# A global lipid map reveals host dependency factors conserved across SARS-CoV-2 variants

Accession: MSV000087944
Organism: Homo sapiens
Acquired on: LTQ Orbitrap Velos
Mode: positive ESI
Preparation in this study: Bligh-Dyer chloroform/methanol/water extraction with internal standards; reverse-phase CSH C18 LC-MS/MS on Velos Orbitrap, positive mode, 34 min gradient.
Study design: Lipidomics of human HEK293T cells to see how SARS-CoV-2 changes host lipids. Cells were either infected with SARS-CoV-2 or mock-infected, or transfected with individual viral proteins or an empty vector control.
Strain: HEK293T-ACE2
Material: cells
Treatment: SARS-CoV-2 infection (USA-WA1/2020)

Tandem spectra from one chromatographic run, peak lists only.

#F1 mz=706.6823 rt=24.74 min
|mass/charge|int (%)|
|-----|-----|
|264.2711|6|
|327.0765|9|
|328.0820|14|
|329.0845|4|
|453.2198|11|
|454.2231|46|
|455.2259|35|
|579.3611|6|
|580.3649|43|
|581.3672|100|

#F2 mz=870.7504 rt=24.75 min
|mass/charge|int (%)|
|-----|-----|
|183.9691|9|
|632.5884|17|
|650.5542|9|
|794.6099|100|
|811.7037|8|
|812.6280|33|

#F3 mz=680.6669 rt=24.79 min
|mass/charge|int (%)|
|-----|-----|
|185.1028|16|
|311.3264|17|
|466.6681|20|
|513.3676|16|
|604.5729|100|
|622.4354|65|
|624.1465|28|
|644.7972|27|
|662.6704|74|
|663.7459|17|

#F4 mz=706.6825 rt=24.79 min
|mass/charge|int (%)|
|-----|-----|
|327.0789|11|
|328.0824|7|
|453.2206|27|
|454.2241|40|
|579.3618|26|
|580.3652|100|

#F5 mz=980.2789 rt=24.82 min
|mass/charge|int (%)|
|-----|-----|
|149.0450|67|
|221.0844|53|
|225.0432|60|
|239.0952|53|
|281.0513|48|
|299.0621|93|
|341.0185|45|
|355.0703|84|
|359.0288|100|
|415.0374|39|

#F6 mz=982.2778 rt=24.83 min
|mass/charge|int (%)|
|-----|-----|
|149.0451|79|
|221.0848|74|
|225.0435|66|
|239.0952|63|
|281.0513|41|
|299.0622|100|
|355.0706|64|
|357.0685|38|
|359.0289|81|
|361.0270|37|

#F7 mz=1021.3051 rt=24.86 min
|mass/charge|int (%)|
|-----|-----|
|439.3564|54|
|711.4100|90|
|725.5256|38|
|739.4707|64|
|753.7004|31|
|906.8508|54|
|907.6199|68|
|1003.8745|65|
|1012.7299|100|
|1013.5424|51|

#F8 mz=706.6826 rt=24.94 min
|mass/charge|int (%)|
|-----|-----|
|184.0738|8|
|263.7459|3|
|327.0794|20|
|328.0814|8|
|453.2188|28|
|454.2224|40|
|465.1980|3|
|555.5035|3|
|579.3635|19|
|580.3638|100|

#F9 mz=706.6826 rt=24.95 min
|mass/charge|int (%)|
|-----|-----|
|453.1811|5|
|454.2169|12|
|579.4531|29|
|580.3478|100|
|581.4348|7|

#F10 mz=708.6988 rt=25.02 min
|mass/charge|int (%)|
|-----|-----|
|184.0849|25|
|395.4392|35|
|409.4133|65|
|437.5325|19|
|470.4391|23|
|581.4500|68|
|582.3679|62|
|664.1222|20|
|690.5775|100|
|691.7838|51|

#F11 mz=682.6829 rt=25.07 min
|mass/charge|int (%)|
|-----|-----|
|297.2234|87|
|311.2390|96|
|383.2990|80|
|396.4594|44|
|409.3598|38|
|515.3692|51|
|577.5748|48|
|605.4593|38|
|664.7004|100|
|665.5756|52|

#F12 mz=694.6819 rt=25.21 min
|mass/charge|int (%)|
|-----|-----|
|424.2310|22|
|449.4493|23|
|463.7851|26|
|528.5092|38|
|618.9644|94|
|636.6290|66|
|640.7342|27|
|650.6367|25|
|676.7404|100|
|677.7064|30|

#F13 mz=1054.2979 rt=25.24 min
|mass/charge|int (%)|
|-----|-----|
|149.0453|90|
|221.0852|71|
|225.0438|62|
|239.0955|65|
|281.0517|43|
|285.0106|41|
|299.0630|91|
|355.0709|100|
|356.0717|52|
|359.0299|66|

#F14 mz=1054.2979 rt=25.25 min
|mass/charge|int (%)|
|-----|-----|
|149.0452|64|
|221.0850|53|
|225.0435|54|
|239.0954|48|
|281.0514|42|
|285.0104|32|
|299.0624|97|
|355.0709|100|
|359.0293|69|
|415.0378|36|

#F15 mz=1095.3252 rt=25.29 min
|mass/charge|int (%)|
|-----|-----|
|329.6753|50|
|370.1931|41|
|703.4682|52|
|785.9303|100|
|790.9291|55|
|827.5996|37|
|868.6924|29|
|979.5750|55|
|1035.7227|35|
|1051.8315|57|

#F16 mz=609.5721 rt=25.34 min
|mass/charge|int (%)|
|-----|-----|
|137.0313|17|
|151.0898|11|
|165.0452|7|
|179.1491|7|
|249.1448|23|
|250.1751|17|
|267.1898|100|
|268.1748|90|
|269.1924|14|
|609.5689|51|

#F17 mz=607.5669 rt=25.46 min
|mass/charge|int (%)|
|-----|-----|
|137.0477|9|
|151.1011|5|
|165.1818|6|
|249.1953|21|
|267.1535|100|
|341.4045|5|
|495.2586|6|
|551.3121|64|
|589.7208|7|
|607.5634|54|

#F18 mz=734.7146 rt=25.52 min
|mass/charge|int (%)|
|-----|-----|
|157.0216|10|
|184.0559|100|
|399.2656|7|
|425.3511|8|
|604.7015|7|
|658.7256|31|
|676.6863|11|
|677.3804|7|
|717.3553|38|
|734.7136|23|

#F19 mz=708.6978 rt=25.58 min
|mass/charge|int (%)|
|-----|-----|
|413.1525|11|
|422.4395|4|
|455.1966|9|
|582.4409|7|
|596.4940|15|
|632.8097|100|
|650.6843|38|
|654.7307|4|
|666.6369|6|
|691.3395|5|

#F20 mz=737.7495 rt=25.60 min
|mass/charge|int (%)|
|-----|-----|
|154.9603|11|
|406.2148|12|
|570.4357|14|
|605.5109|39|
|609.8997|19|
|681.3422|25|
|702.4486|100|
|703.4605|16|
|719.7061|25|
|720.5957|27|

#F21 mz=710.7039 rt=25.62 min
|mass/charge|int (%)|
|-----|-----|
|315.3773|28|
|411.3606|30|
|493.5146|26|
|569.5283|43|
|621.6292|29|
|623.4425|53|
|634.6168|22|
|651.6034|44|
|653.7829|36|
|693.3602|100|

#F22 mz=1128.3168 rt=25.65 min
|mass/charge|int (%)|
|-----|-----|
|149.0452|81|
|221.0848|73|
|225.0435|81|
|239.0955|66|
|281.0517|43|
|285.0104|43|
|299.0625|100|
|355.0707|93|
|359.0293|87|
|360.0298|41|

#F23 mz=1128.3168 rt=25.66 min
|mass/charge|int (%)|
|-----|-----|
|149.0452|64|
|221.0849|69|
|225.0434|70|
|239.0955|64|
|281.0513|39|
|285.0102|40|
|299.0624|89|
|341.0179|36|
|355.0705|100|
|359.0292|96|

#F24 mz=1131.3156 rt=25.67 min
|mass/charge|int (%)|
|-----|-----|
|149.0452|99|
|221.0849|100|
|225.0435|89|
|239.0955|74|
|299.0628|100|
|355.0702|83|
|356.0713|62|
|359.0293|74|
|360.0294|53|
|361.0278|52|

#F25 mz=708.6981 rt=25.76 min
|mass/charge|int (%)|
|-----|-----|
|302.8535|29|
|341.1253|39|
|373.3672|39|
|425.1683|39|
|456.8692|35|
|561.3913|42|
|582.3055|100|
|596.2216|65|
|673.6325|43|
|691.2625|91|

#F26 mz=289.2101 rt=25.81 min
|mass/charge|int (%)|
|-----|-----|
|105.0647|15|
|117.1410|20|
|139.1811|10|
|161.1303|31|
|175.0937|11|
|229.0318|14|
|271.1908|100|
|272.2834|58|
|282.1373|14|
|284.1388|18|

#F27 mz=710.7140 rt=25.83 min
|mass/charge|int (%)|
|-----|-----|
|196.0810|25|
|269.1743|29|
|311.2986|50|
|325.3827|25|
|409.2245|26|
|411.4060|34|
|599.4025|34|
|616.7287|44|
|668.6830|42|
|692.7263|100|

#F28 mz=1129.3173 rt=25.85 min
|mass/charge|int (%)|
|-----|-----|
|280.9755|35|
|282.0316|18|
|340.9596|26|
|343.0483|14|
|354.9997|90|
|356.0802|31|
|356.9692|18|
|429.0446|100|
|430.1156|45|
|431.0668|34|

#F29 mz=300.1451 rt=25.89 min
|mass/charge|int (%)|
|-----|-----|
|128.0437|18|
|140.1684|14|
|151.1785|15|
|234.1651|12|
|239.2681|23|
|240.1966|15|
|241.2953|11|
|258.2906|12|
|282.2886|69|
|283.2652|100|

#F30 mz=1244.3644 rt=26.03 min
|mass/charge|int (%)|
|-----|-----|
|1226.9910|59|
|1227.7164|100|
|1228.8788|11|

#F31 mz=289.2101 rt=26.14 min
|mass/charge|int (%)|
|-----|-----|
|88.1195|27|
|156.1223|7|
|173.1632|6|
|174.9932|7|
|186.0588|14|
|229.0527|17|
|245.2388|10|
|254.3046|9|
|261.2568|41|
|271.2974|100|

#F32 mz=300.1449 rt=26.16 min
|mass/charge|int (%)|
|-----|-----|
|81.0974|9|
|141.1611|18|
|145.1702|7|
|185.1715|8|
|225.2687|8|
|240.0116|11|
|244.2327|7|
|265.3300|11|
|282.1933|100|
|283.1657|87|

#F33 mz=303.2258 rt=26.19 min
|mass/charge|int (%)|
|-----|-----|
|102.1396|17|
|187.1903|13|
|245.1078|17|
|247.1987|15|
|257.2505|16|
|267.2550|14|
|275.2373|20|
|285.2217|100|
|286.1427|27|
|296.0882|12|

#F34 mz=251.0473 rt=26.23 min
|mass/charge|int (%)|
|-----|-----|
|119.0768|45|
|120.0177|22|
|132.1108|83|
|133.1701|100|
|134.1589|84|
|191.0816|14|
|192.8882|12|
|207.1417|25|
|215.0616|11|
|233.1553|97|

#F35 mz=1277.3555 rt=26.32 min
|mass/charge|int (%)|
|-----|-----|
|280.9550|54|
|341.0079|69|
|354.9879|96|
|355.9561|46|
|356.9810|44|
|428.9941|100|
|430.1299|32|
|430.9551|27|
|503.0636|51|
|504.1701|24|

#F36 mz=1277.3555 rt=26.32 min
|mass/charge|int (%)|
|-----|-----|
|280.9734|57|
|281.9860|12|
|325.0136|20|
|341.0338|44|
|355.0168|100|
|355.9937|36|
|429.0505|80|
|430.0995|56|
|503.0052|40|
|504.2059|31|

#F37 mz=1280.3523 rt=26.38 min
|mass/charge|int (%)|
|-----|-----|
|281.0022|47|
|281.9936|49|
|340.9332|76|
|355.0067|100|
|356.0321|49|
|356.9759|50|
|429.0251|46|
|430.0476|56|
|431.0125|49|
|503.3851|52|

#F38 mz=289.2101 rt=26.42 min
|mass/charge|int (%)|
|-----|-----|
|88.1083|100|
|151.1030|34|
|193.1921|22|
|221.1053|27|
|227.2078|33|
|229.0683|93|
|247.1762|23|
|254.2933|36|
|271.2729|43|
|272.3050|71|

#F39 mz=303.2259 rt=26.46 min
|mass/charge|int (%)|
|-----|-----|
|107.0668|11|
|156.1044|18|
|197.2122|12|
|201.1750|13|
|225.2816|11|
|229.1666|17|
|257.2191|21|
|271.3278|11|
|284.2507|13|
|285.2639|100|

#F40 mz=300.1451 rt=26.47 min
|mass/charge|int (%)|
|-----|-----|
|123.1070|21|
|168.0775|18|
|169.9120|13|
|224.2421|11|
|226.2242|19|
|240.1877|22|
|265.2453|15|
|281.2639|17|
|282.2716|77|
|283.1874|100|

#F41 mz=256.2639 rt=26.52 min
|mass/charge|int (%)|
|-----|-----|
|59.0446|19|
|162.0824|68|
|181.1158|21|
|195.9473|13|
|197.1987|28|
|215.9071|15|
|220.2227|16|
|229.0158|18|
|238.1895|100|
|239.2152|43|

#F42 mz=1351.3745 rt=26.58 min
|mass/charge|int (%)|
|-----|-----|
|325.0245|20|
|327.0107|16|
|341.0057|40|
|355.0077|100|
|356.0441|39|
|357.0620|28|
|428.9844|99|
|430.0520|39|
|431.0703|34|
|503.1145|49|

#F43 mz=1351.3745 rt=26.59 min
|mass/charge|int (%)|
|-----|-----|
|281.0204|25|
|340.9052|49|
|341.9927|18|
|354.9515|95|
|355.9912|32|
|415.0543|9|
|429.0483|100|
|430.0988|57|
|503.0392|32|
|504.0539|32|

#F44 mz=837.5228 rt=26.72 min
|mass/charge|int (%)|
|-----|-----|
|339.8387|17|
|359.1078|10|
|361.3862|9|
|375.3850|12|
|445.4468|59|
|462.8986|17|
|463.5032|100|
|654.7529|10|
|750.9415|9|
|778.6627|72|

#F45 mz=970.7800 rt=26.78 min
|mass/charge|int (%)|
|-----|-----|
|313.2337|6|
|314.1796|5|
|623.5375|29|
|624.5573|86|
|625.5157|100|
|626.3547|5|
|651.5567|10|
|696.6248|5|
|697.5525|6|
|953.7693|50|

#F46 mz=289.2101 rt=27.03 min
|mass/charge|int (%)|
|-----|-----|
|117.0196|55|
|169.1797|40|
|179.0991|78|
|185.0861|90|
|205.1233|93|
|211.2438|100|
|231.1362|45|
|243.2309|55|
|262.2128|62|
|272.3275|91|

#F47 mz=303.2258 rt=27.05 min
|mass/charge|int (%)|
|-----|-----|
|156.2041|46|
|215.0924|25|
|225.1573|20|
|247.1329|20|
|257.1924|28|
|267.1560|29|
|285.0608|100|
|286.1880|42|
|294.1000|30|
|298.3404|20|

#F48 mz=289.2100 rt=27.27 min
|mass/charge|int (%)|
|-----|-----|
|175.0762|45|
|189.2300|28|
|191.2094|13|
|201.0924|15|
|211.9718|21|
|229.1408|24|
|231.2752|38|
|243.2394|15|
|271.2655|100|
|280.1445|13|

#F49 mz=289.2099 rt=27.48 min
|mass/charge|int (%)|
|-----|-----|
|173.0115|25|
|175.0455|13|
|177.1005|10|
|188.9823|43|
|227.2559|30|
|229.1219|35|
|229.9989|15|
|243.0694|46|
|271.1461|100|
|272.2785|97|

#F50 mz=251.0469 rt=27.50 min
|mass/charge|int (%)|
|-----|-----|
|118.1588|12|
|119.1311|22|
|133.1756|100|
|134.1096|42|
|177.0652|12|
|191.1844|28|
|204.1205|11|
|205.1345|15|
|223.2835|30|
|233.2111|52|

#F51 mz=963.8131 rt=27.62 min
|mass/charge|int (%)|
|-----|-----|
|339.3268|7|
|589.5958|16|
|590.5487|22|
|615.5668|6|
|664.6409|14|
|665.5395|5|
|677.5699|7|
|678.5929|12|
|928.7633|13|
|946.7895|100|

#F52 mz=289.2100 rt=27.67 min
|mass/charge|int (%)|
|-----|-----|
|107.0629|25|
|147.1310|16|
|166.1650|24|
|175.1102|28|
|177.1706|20|
|178.2303|18|
|229.1349|10|
|258.0152|13|
|271.2542|100|
|272.8203|10|

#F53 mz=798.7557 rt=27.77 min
|mass/charge|int (%)|
|-----|-----|
|497.4595|49|
|513.3053|3|
|525.4214|100|
|526.3686|3|
|538.5724|3|
|547.4184|5|
|553.5060|4|
|579.5135|11|
|781.0818|13|
|781.8591|7|

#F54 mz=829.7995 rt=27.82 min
|mass/charge|int (%)|
|-----|-----|
|95.0857|7|
|109.1014|4|
|123.1171|3|
|135.1172|2|
|225.2219|12|
|254.2866|2|
|272.2973|8|
|299.2587|3|
|523.4734|40|
|570.5486|100|

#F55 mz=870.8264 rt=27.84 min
|mass/charge|int (%)|
|-----|-----|
|268.1626|20|
|391.4261|13|
|569.5602|15|
|583.4817|17|
|597.7562|36|
|607.6287|19|
|613.5574|13|
|614.8087|16|
|851.7413|78|
|853.8462|100|

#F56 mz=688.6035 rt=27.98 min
|mass/charge|int (%)|
|-----|-----|
|343.0038|18|
|357.1707|40|
|369.3607|14|
|430.0749|30|
|431.1318|100|
|433.1549|72|
|503.5872|43|
|589.6284|14|
|597.2687|15|
|671.0781|27|

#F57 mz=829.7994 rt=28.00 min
|mass/charge|int (%)|
|-----|-----|
|95.0857|7|
|109.1007|5|
|121.1009|5|
|225.2223|11|
|226.2267|6|
|272.2982|8|
|523.4722|20|
|524.4769|39|
|570.5484|44|
|571.5520|100|

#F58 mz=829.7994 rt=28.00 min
|mass/charge|int (%)|
|-----|-----|
|523.4748|12|
|524.4873|19|
|569.7808|2|
|570.6166|50|
|571.5502|100|
|813.7482|5|

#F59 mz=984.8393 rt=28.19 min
|mass/charge|int (%)|
|-----|-----|
|409.1716|16|
|599.6874|28|
|625.5603|24|
|637.5687|55|
|639.6479|75|
|674.5760|25|
|701.5883|33|
|702.6286|72|
|703.5198|14|
|967.8110|100|

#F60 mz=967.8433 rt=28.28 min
|mass/charge|int (%)|
|-----|-----|
|611.6492|5|
|617.6884|12|
|620.7335|8|
|621.6900|8|
|628.6213|6|
|654.7914|8|
|668.7328|9|
|680.6423|9|
|696.9474|6|
|950.7822|100|

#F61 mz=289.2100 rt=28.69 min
|mass/charge|int (%)|
|-----|-----|
|175.0306|16|
|213.1497|33|
|215.1174|16|
|228.2305|30|
|230.1427|18|
|231.1288|16|
|247.1820|23|
|261.2786|14|
|271.2386|100|
|272.2601|20|

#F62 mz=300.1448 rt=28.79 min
|mass/charge|int (%)|
|-----|-----|
|156.0648|8|
|187.2385|9|
|238.2209|11|
|241.2416|11|
|255.2968|10|
|264.1474|15|
|265.1188|19|
|272.2826|14|
|282.2018|51|
|283.1805|100|

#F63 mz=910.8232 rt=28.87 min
|mass/charge|int (%)|
|-----|-----|
|565.4989|100|
|606.5707|4|
|609.4416|6|
|625.5275|22|
|626.5016|16|
|627.5807|32|
|628.5175|24|
|637.5526|17|
|653.4741|4|
|893.7292|35|

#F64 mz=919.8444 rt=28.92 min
|mass/charge|int (%)|
|-----|-----|
|311.3030|24|
|535.2634|10|
|591.6590|100|
|619.5361|10|
|620.6769|17|
|632.6997|19|
|637.7151|24|
|649.6269|12|
|892.8167|10|
|901.9567|19|

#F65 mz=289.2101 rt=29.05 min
|mass/charge|int (%)|
|-----|-----|
|107.0593|18|
|123.0143|6|
|175.0904|17|
|194.9736|6|
|205.1318|10|
|227.2044|9|
|229.1670|31|
|245.1512|13|
|254.2593|13|
|271.2297|100|

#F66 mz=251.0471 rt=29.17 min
|mass/charge|int (%)|
|-----|-----|
|118.1344|24|
|132.1533|55|
|133.1511|100|
|134.0775|33|
|134.8806|15|
|195.1781|20|
|216.2283|12|
|223.2722|16|
|233.2518|38|
|233.9952|25|

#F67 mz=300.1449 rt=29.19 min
|mass/charge|int (%)|
|-----|-----|
|145.1441|12|
|206.2157|25|
|225.0694|12|
|227.1599|20|
|240.2645|28|
|241.2744|24|
|243.2951|8|
|266.1917|8|
|282.2381|39|
|283.3030|100|

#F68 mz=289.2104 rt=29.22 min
|mass/charge|int (%)|
|-----|-----|
|106.1034|18|
|156.1758|18|
|161.0114|13|
|175.0634|25|
|229.0356|50|
|253.0871|26|
|254.1931|20|
|261.1863|19|
|271.1842|100|
|272.2660|12|

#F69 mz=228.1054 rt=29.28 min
|mass/charge|int (%)|
|-----|-----|
|168.0262|28|
|169.0680|17|
|171.1695|7|
|175.1891|20|
|182.1827|26|
|184.0825|6|
|187.0780|100|
|193.2389|46|
|210.0520|39|
|211.1240|47|

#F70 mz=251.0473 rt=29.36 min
|mass/charge|int (%)|
|-----|-----|
|101.0521|8|
|117.0930|15|
|118.1370|12|
|119.1258|28|
|132.1744|38|
|133.1599|100|
|147.0986|11|
|175.2158|8|
|209.1711|24|
|233.1992|60|

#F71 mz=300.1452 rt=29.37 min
|mass/charge|int (%)|
|-----|-----|
|126.0087|11|
|156.1115|12|
|193.1854|10|
|225.1964|15|
|225.8955|16|
|240.1409|12|
|243.2680|9|
|254.2737|14|
|282.2196|61|
|283.2308|100|

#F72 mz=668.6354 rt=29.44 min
|mass/charge|int (%)|
|-----|-----|
|273.8777|50|
|311.2888|49|
|415.2730|88|
|430.2728|57|
|452.2853|37|
|471.2094|34|
|517.4613|100|
|612.5093|86|
|620.5130|53|
|633.4708|32|

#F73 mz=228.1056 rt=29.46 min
|mass/charge|int (%)|
|-----|-----|
|156.9481|10|
|165.0253|8|
|171.1722|9|
|175.1028|21|
|182.1379|60|
|187.0291|100|
|193.2179|71|
|210.1608|30|
|211.1302|91|
|222.0810|15|

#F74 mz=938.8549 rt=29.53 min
|mass/charge|int (%)|
|-----|-----|
|593.5408|37|
|606.6766|22|
|626.6196|57|
|627.6718|40|
|628.5944|31|
|653.6871|35|
|654.6161|100|
|655.6584|69|
|656.5980|84|
|681.4762|16|

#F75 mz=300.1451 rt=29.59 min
|mass/charge|int (%)|
|-----|-----|
|123.0990|8|
|226.2380|7|
|240.0176|31|
|257.0956|6|
|258.7778|15|
|264.1115|8|
|265.3068|13|
|282.2350|58|
|283.1602|100|
|283.8119|7|

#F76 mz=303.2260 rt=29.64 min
|mass/charge|int (%)|
|-----|-----|
|102.0993|20|
|139.0693|6|
|205.9877|6|
|221.1620|14|
|225.1753|11|
|233.1727|16|
|244.0108|9|
|267.1973|6|
|285.1610|100|
|285.9123|9|

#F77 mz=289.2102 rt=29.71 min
|mass/charge|int (%)|
|-----|-----|
|156.1918|18|
|157.1563|20|
|171.1757|21|
|173.1742|25|
|227.8647|33|
|229.2321|42|
|243.1643|22|
|261.1102|19|
|271.3362|100|
|272.2401|72|

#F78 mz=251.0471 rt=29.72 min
|mass/charge|int (%)|
|-----|-----|
|118.1266|11|
|119.1086|33|
|132.1569|70|
|134.1183|89|
|135.1007|16|
|195.1331|19|
|209.1354|10|
|215.0966|13|
|233.0688|100|
|234.2494|11|

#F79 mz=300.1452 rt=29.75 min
|mass/charge|int (%)|
|-----|-----|
|163.0009|12|
|170.1489|8|
|217.1527|6|
|240.0586|52|
|241.0948|7|
|243.2127|11|
|255.2479|12|
|264.2071|19|
|282.2327|73|
|283.1849|100|

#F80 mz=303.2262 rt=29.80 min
|mass/charge|int (%)|
|-----|-----|
|163.1876|15|
|173.1276|31|
|179.0326|14|
|197.0492|15|
|225.0366|13|
|243.1606|20|
|261.1885|20|
|267.2122|39|
|285.2305|100|
|286.1031|19|

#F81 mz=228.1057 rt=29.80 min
|mass/charge|int (%)|
|-----|-----|
|168.0897|5|
|169.1112|4|
|170.0930|4|
|182.1152|6|
|184.0558|8|
|186.1438|6|
|187.0586|100|
|199.0998|3|
|210.2448|30|
|211.1947|64|

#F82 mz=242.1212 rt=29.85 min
|mass/charge|int (%)|
|-----|-----|
|88.0738|15|
|103.1432|25|
|178.0528|11|
|179.2033|30|
|182.0594|43|
|183.1546|47|
|200.0326|51|
|207.2361|15|
|224.2463|100|
|225.1062|75|

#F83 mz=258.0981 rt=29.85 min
|mass/charge|int (%)|
|-----|-----|
|107.9877|1|
|187.9173|1|
|235.8289|1|
|249.1482|1|
|258.0983|100|

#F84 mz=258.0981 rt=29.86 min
|mass/charge|int (%)|
|-----|-----|
|135.1590|7|
|141.1274|30|
|198.2393|78|
|200.0933|12|
|212.1625|22|
|215.1015|20|
|224.1248|43|
|226.0641|6|
|240.2151|46|
|241.1202|100|

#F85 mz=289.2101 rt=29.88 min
|mass/charge|int (%)|
|-----|-----|
|105.1148|52|
|135.1382|23|
|175.0864|48|
|229.1577|36|
|230.1353|34|
|247.0991|18|
|253.2086|19|
|261.2951|21|
|271.2618|100|
|272.2391|27|

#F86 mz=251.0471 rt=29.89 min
|mass/charge|int (%)|
|-----|-----|
|118.1153|23|
|120.1440|15|
|123.1455|20|
|132.1260|99|
|133.1784|85|
|149.1565|22|
|191.1841|19|
|205.9738|26|
|215.1534|51|
|233.1322|100|

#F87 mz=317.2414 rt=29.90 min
|mass/charge|int (%)|
|-----|-----|
|196.9981|17|
|217.1875|34|
|233.1975|19|
|235.0596|17|
|257.0864|25|
|258.0792|21|
|271.1452|72|
|275.2389|15|
|289.2178|24|
|299.1353|100|

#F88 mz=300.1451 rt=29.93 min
|mass/charge|int (%)|
|-----|-----|
|123.0575|18|
|125.1412|10|
|195.0842|12|
|211.1494|12|
|226.2211|12|
|240.0144|23|
|242.2199|17|
|243.1971|16|
|282.2610|63|
|283.2422|100|

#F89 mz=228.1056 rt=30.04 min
|mass/charge|int (%)|
|-----|-----|
|137.0703|4|
|140.1408|6|
|168.1676|14|
|170.1060|9|
|182.1718|20|
|186.8942|100|
|192.0896|6|
|208.9006|7|
|210.2227|36|
|211.1536|78|

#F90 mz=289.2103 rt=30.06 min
|mass/charge|int (%)|
|-----|-----|
|88.1180|44|
|102.9701|15|
|107.1432|14|
|161.1742|29|
|196.1700|14|
|228.0826|46|
|229.2063|36|
|231.1655|19|
|251.0606|14|
|271.2951|100|

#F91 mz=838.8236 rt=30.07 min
|mass/charge|int (%)|
|-----|-----|
|287.2796|21|
|477.3126|29|
|506.2968|90|
|653.6671|40|
|755.0477|31|
|761.5780|100|
|779.6666|87|
|781.5020|12|
|791.7316|91|
|812.5827|58|

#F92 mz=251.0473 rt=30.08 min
|mass/charge|int (%)|
|-----|-----|
|118.1555|16|
|120.0859|21|
|123.0984|19|
|132.0605|43|
|134.1759|64|
|191.1702|19|
|192.7815|19|
|195.1852|17|
|233.1548|100|
|233.9014|17|

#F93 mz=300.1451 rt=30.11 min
|mass/charge|int (%)|
|-----|-----|
|168.1068|58|
|193.1666|29|
|200.0317|37|
|203.1373|31|
|221.0927|30|
|240.1477|36|
|241.1044|50|
|264.2181|34|
|282.1542|100|
|283.1069|72|

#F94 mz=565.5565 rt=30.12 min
|mass/charge|int (%)|
|-----|-----|
|140.9610|33|
|155.0544|43|
|253.2683|85|
|257.3017|47|
|281.3488|49|
|291.3045|45|
|309.3612|100|
|325.3500|38|
|417.2434|41|
|505.0014|98|

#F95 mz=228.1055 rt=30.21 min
|mass/charge|int (%)|
|-----|-----|
|111.1040|8|
|151.1024|12|
|168.1796|14|
|182.1315|17|
|183.9909|10|
|186.0869|15|
|186.9269|100|
|193.1727|7|
|210.0870|33|
|211.0763|48|

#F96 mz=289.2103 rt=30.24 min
|mass/charge|int (%)|
|-----|-----|
|106.0958|25|
|139.0732|46|
|147.0198|22|
|217.1909|23|
|229.0484|59|
|229.9942|33|
|243.2106|45|
|257.1575|30|
|271.0984|100|
|272.2291|71|

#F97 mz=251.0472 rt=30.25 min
|mass/charge|int (%)|
|-----|-----|
|118.1535|11|
|120.0697|18|
|132.1617|80|
|133.1639|100|
|174.8252|17|
|182.1233|16|
|193.0037|19|
|209.2431|15|
|215.2492|16|
|233.1956|78|

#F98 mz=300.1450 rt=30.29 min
|mass/charge|int (%)|
|-----|-----|
|137.0964|22|
|168.0291|15|
|200.1231|15|
|240.2254|19|
|244.2375|10|
|253.1356|17|
|265.2399|20|
|270.8757|17|
|282.2206|29|
|283.2600|100|

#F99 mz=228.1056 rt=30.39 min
|mass/charge|int (%)|
|-----|-----|
|168.0171|2|
|169.1973|14|
|175.2057|15|
|182.1953|20|
|186.1580|8|
|187.0348|100|
|193.2361|39|
|209.2689|11|
|210.1999|43|
|211.2114|68|

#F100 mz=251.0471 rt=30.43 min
|mass/charge|int (%)|
|-----|-----|
|118.0897|23|
|122.9571|14|
|132.1602|92|
|133.1016|81|
|191.2182|20|
|195.1452|20|
|205.1607|24|
|215.1782|16|
|223.1891|19|
|233.1181|100|

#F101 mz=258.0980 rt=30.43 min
|mass/charge|int (%)|
|-----|-----|
|167.0799|1|
|235.1841|1|
|258.0977|100|

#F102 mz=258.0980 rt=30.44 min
|mass/charge|int (%)|
|-----|-----|
|58.0390|10|
|129.1235|11|
|161.1851|13|
|174.1003|12|
|197.9660|16|
|199.2288|11|
|199.9328|20|
|216.2184|19|
|240.1892|100|
|241.1571|38|

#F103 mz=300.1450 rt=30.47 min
|mass/charge|int (%)|
|-----|-----|
|81.0382|15|
|98.9733|20|
|123.1128|21|
|240.1222|57|
|258.2275|21|
|265.2273|16|
|272.2155|28|
|281.7206|26|
|282.3433|33|
|283.1693|100|

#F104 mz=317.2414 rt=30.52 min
|mass/charge|int (%)|
|-----|-----|
|102.1399|39|
|163.1795|14|
|226.2161|12|
|231.2495|12|
|239.1811|12|
|261.1469|10|
|271.2939|29|
|281.2253|24|
|299.1930|100|
|300.0078|24|

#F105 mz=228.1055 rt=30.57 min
|mass/charge|int (%)|
|-----|-----|
|103.1247|8|
|158.1680|7|
|169.1085|24|
|170.0319|8|
|182.0952|28|
|187.0047|100|
|193.2207|20|
|200.1856|20|
|210.2022|70|
|211.1342|69|

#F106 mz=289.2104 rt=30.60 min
|mass/charge|int (%)|
|-----|-----|
|59.0697|8|
|121.1302|11|
|145.0569|9|
|174.9545|16|
|177.1762|10|
|211.0348|10|
|229.0020|59|
|246.7379|8|
|271.2186|100|
|272.1615|22|

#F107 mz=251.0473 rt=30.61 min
|mass/charge|int (%)|
|-----|-----|
|117.0997|18|
|120.1269|21|
|149.1828|11|
|175.1181|20|
|191.0577|25|
|193.0000|19|
|209.1855|12|
|215.1873|16|
|233.2242|100|
|234.1569|30|

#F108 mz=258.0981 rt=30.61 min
|mass/charge|int (%)|
|-----|-----|
|106.0654|1|
|123.9775|1|
|176.2280|1|
|213.9921|1|
|258.0980|100|

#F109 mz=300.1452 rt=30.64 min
|mass/charge|int (%)|
|-----|-----|
|138.1562|4|
|197.1678|9|
|221.0942|5|
|240.0153|27|
|244.2162|4|
|254.2897|7|
|264.2466|11|
|268.2376|3|
|282.0696|45|
|283.2207|100|

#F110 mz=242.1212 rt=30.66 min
|mass/charge|int (%)|
|-----|-----|
|123.1238|18|
|181.1240|27|
|182.0729|81|
|183.2094|61|
|185.0062|26|
|199.0527|21|
|206.0967|21|
|223.2640|23|
|224.2063|100|
|225.2862|96|

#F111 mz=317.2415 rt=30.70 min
|mass/charge|int (%)|
|-----|-----|
|75.0971|11|
|181.1325|15|
|189.0895|10|
|191.0689|13|
|239.1834|19|
|257.0647|13|
|259.1536|21|
|273.0954|12|
|289.3382|9|
|299.2027|100|

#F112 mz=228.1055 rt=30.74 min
|mass/charge|int (%)|
|-----|-----|
|113.0840|4|
|165.1114|7|
|169.1400|8|
|170.0933|11|
|182.2138|10|
|186.9691|82|
|193.1803|22|
|209.2446|10|
|210.1048|54|
|211.1720|100|

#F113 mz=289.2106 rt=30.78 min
|mass/charge|int (%)|
|-----|-----|
|82.1113|26|
|142.1060|19|
|159.1472|12|
|191.1772|10|
|217.1314|13|
|221.2190|26|
|225.1801|12|
|229.0694|21|
|247.2407|34|
|271.2053|100|

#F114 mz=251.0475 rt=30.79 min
|mass/charge|int (%)|
|-----|-----|
|109.0240|10|
|119.1514|16|
|132.1019|43|
|133.1684|74|
|134.1488|54|
|175.1562|15|
|191.1349|10|
|192.9276|38|
|205.0671|10|
|233.2327|100|

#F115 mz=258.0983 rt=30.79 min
|mass/charge|int (%)|
|-----|-----|
|110.9309|1|
|138.8280|1|
|206.8451|1|
|227.1147|1|
|240.2418|1|
|258.0983|100|

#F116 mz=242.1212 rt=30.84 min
|mass/charge|int (%)|
|-----|-----|
|125.9219|16|
|138.0824|20|
|182.0546|100|
|182.9912|34|
|184.1056|12|
|186.1270|15|
|200.0458|14|
|208.2509|64|
|224.1939|86|
|225.2718|72|

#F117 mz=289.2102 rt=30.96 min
|mass/charge|int (%)|
|-----|-----|
|123.0305|18|
|174.9317|41|
|190.1749|21|
|195.2228|29|
|230.1998|52|
|231.2181|21|
|245.2814|14|
|261.1938|29|
|271.0969|100|
|272.0577|13|

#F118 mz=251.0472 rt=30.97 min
|mass/charge|int (%)|
|-----|-----|
|132.1711|100|
|133.0982|61|
|141.1884|9|
|145.0911|6|
|179.0183|7|
|183.1331|12|
|205.2564|29|
|215.0799|22|
|219.1203|6|
|233.2518|41|
